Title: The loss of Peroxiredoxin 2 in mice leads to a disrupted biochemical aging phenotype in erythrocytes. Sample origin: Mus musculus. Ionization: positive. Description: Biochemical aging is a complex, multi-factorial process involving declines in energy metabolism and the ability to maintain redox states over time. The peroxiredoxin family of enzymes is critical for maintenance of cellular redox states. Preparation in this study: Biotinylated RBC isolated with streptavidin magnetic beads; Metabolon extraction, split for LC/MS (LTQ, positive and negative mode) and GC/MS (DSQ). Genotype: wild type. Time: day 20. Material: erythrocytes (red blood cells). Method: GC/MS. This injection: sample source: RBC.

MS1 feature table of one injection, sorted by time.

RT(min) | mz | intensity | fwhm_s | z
4.08 | 103.0 | 1.4e5 | 1 | -
4.08 | 70.1 | 1.3e5 | 1 | -
4.08 | 137.1 | 1.3e5 | 1 | -
4.08 | 143.2 | 1.2e5 | 2 | -
4.08 | 105.2 | 1.1e5 | 1 | -
4.08 | 121.1 | 1.1e5 | 1 | -
4.08 | 196.1 | 1.0e5 | 1 | -
4.08 | 86.1 | 1.0e5 | 3 | -
4.08 | 96.1 | 1.0e5 | 1 | -
4.08 | 205.0 | 9.9e4 | 1 | -
4.08 | 160.0 | 9.6e4 | 1 | -
4.08 | 66.1 | 8.9e4 | 3 | -
4.08 | 250.2 | 8.7e4 | 1 | -
4.08 | 113.0 | 7.5e4 | 1 | -
4.08 | 102.1 | 7.2e4 | 1 | -
4.08 | 136.2 | 7.2e4 | 1 | -
4.08 | 86.9 | 7.1e4 | 1 | -
4.08 | 179.2 | 6.5e4 | 1 | -
4.08 | 103.7 | 6.2e4 | 2 | -
4.08 | 166.5 | 6.1e4 | 1 | -
4.08 | 104.3 | 6.0e4 | 1 | -
4.08 | 101.0 | 2.1e5 | 1 | -
4.08 | 116.1 | 1.3e5 | 2 | -
4.08 | 119.7 | 1.3e5 | 2 | -
4.08 | 134.1 | 1.2e5 | 1 | -
4.08 | 159.1 | 1.2e5 | 1 | -
4.08 | 87.1 | 9.6e4 | 3 | -
4.08 | 118.1 | 8.6e4 | 1 | -
4.08 | 63.1 | 8.2e4 | 1 | -
4.08 | 162.2 | 7.7e4 | 1 | -
4.08 | 52.2 | 7.0e4 | 1 | -
4.10 | 170.0 | 9.3e4 | 3 | -
4.11 | 206.7 | 1.9e5 | 1 | -
4.11 | 68.1 | 6.8e4 | 2 | -
4.11 | 110.1 | 6.7e4 | 3 | -
4.11 | 80.1 | 6.1e4 | 1 | -
4.11 | 56.1 | 1.5e5 | 2 | -
4.11 | 125.1 | 1.3e5 | 1 | -
4.11 | 101.6 | 1.1e5 | 2 | -
4.11 | 102.1 | 1.0e5 | 2 | -
4.11 | 55.1 | 8.2e4 | 4 | -
4.12 | 187.1 | 7.1e4 | 3 | -
4.12 | 194.0 | 6.4e4 | 2 | -
4.12 | 280.5 | 7.4e4 | 4 | -
4.13 | 115.2 | 8.4e4 | 3 | -
4.14 | 59.3 | 8.0e4 | 3 | -
4.14 | 282.4 | 7.7e4 | 3 | -
4.14 | 132.7 | 8.0e4 | 5 | -
4.14 | 84.2 | 6.8e4 | 3 | -
4.14 | 205.0 | 6.2e4 | 2 | -
4.15 | 206.1 | 1.4e5 | 2 | -
4.15 | 295.3 | 1.1e5 | 2 | -
4.15 | 187.6 | 1.0e5 | 4 | -
4.15 | 146.2 | 9.3e4 | 3 | -
4.16 | 170.1 | 9.8e4 | 4 | -
4.16 | 119.1 | 8.9e4 | 1 | -
4.17 | 170.3 | 6.5e4 | 1 | -
4.17 | 190.3 | 6.0e4 | 1 | -
4.18 | 120.2 | 7.4e4 | 2 | -
4.18 | 119.5 | 6.7e4 | 1 | -
4.19 | 76.6 | 2.2e5 | 1 | -
4.19 | 145.5 | 6.9e4 | 2 | -
4.19 | 318.5 | 6.1e4 | 2 | -
4.19 | 225.1 | 1.2e5 | 2 | -
4.19 | 221.1 | 7.0e4 | 2 | -
4.19 | 187.2 | 6.0e4 | 2 | -
4.19 | 318.0 | 1.2e5 | 1 | 1
4.20 | 149.2 | 7.9e4 | 3 | -
4.20 | 145.9 | 7.5e4 | 2 | -
4.21 | 151.1 | 8.1e4 | 1 | 1
4.21 | 115.1 | 7.4e4 | 2 | -
4.21 | 85.5 | 1.2e5 | 1 | -
4.21 | 100.1 | 1.2e5 | 1 | -
4.21 | 131.1 | 1.2e5 | 2 | -
4.21 | 174.2 | 7.9e4 | 1 | -
4.21 | 130.3 | 7.6e4 | 2 | -
4.22 | 229.0 | 8.4e4 | 1 | -
4.22 | 117.5 | 6.0e4 | 1 | -
4.23 | 186.8 | 6.1e4 | 1 | -
4.23 | 71.3 | 1.5e5 | 1 | -
4.23 | 206.3 | 7.2e4 | 2 | -
4.23 | 172.2 | 6.6e4 | 2 | -
4.23 | 95.9 | 6.6e4 | 2 | -
4.24 | 143.2 | 7.0e4 | 2 | -
4.24 | 96.2 | 6.5e4 | 6 | -
4.24 | 190.7 | 9.1e4 | 3 | -
4.25 | 119.6 | 1.0e5 | 1 | -
4.25 | 145.7 | 7.2e4 | 4 | -
4.25 | 116.2 | 6.1e4 | 1 | -
4.25 | 58.2 | 8.7e4 | 3 | -
4.26 | 76.3 | 1.3e5 | 2 | -
4.26 | 169.8 | 7.8e4 | 3 | -
4.26 | 170.1 | 7.9e4 | 2 | -
4.27 | 86.0 | 8.7e4 | 3 | -
4.28 | 282.1 | 6.8e4 | 2 | -
4.29 | 206.3 | 7.8e4 | 1 | -
4.30 | 57.2 | 1.5e5 | 1 | -
4.30 | 84.1 | 9.5e4 | 1 | -
4.31 | 295.1 | 1.6e5 | 1 | 1
4.31 | 120.2 | 1.0e5 | 2 | -
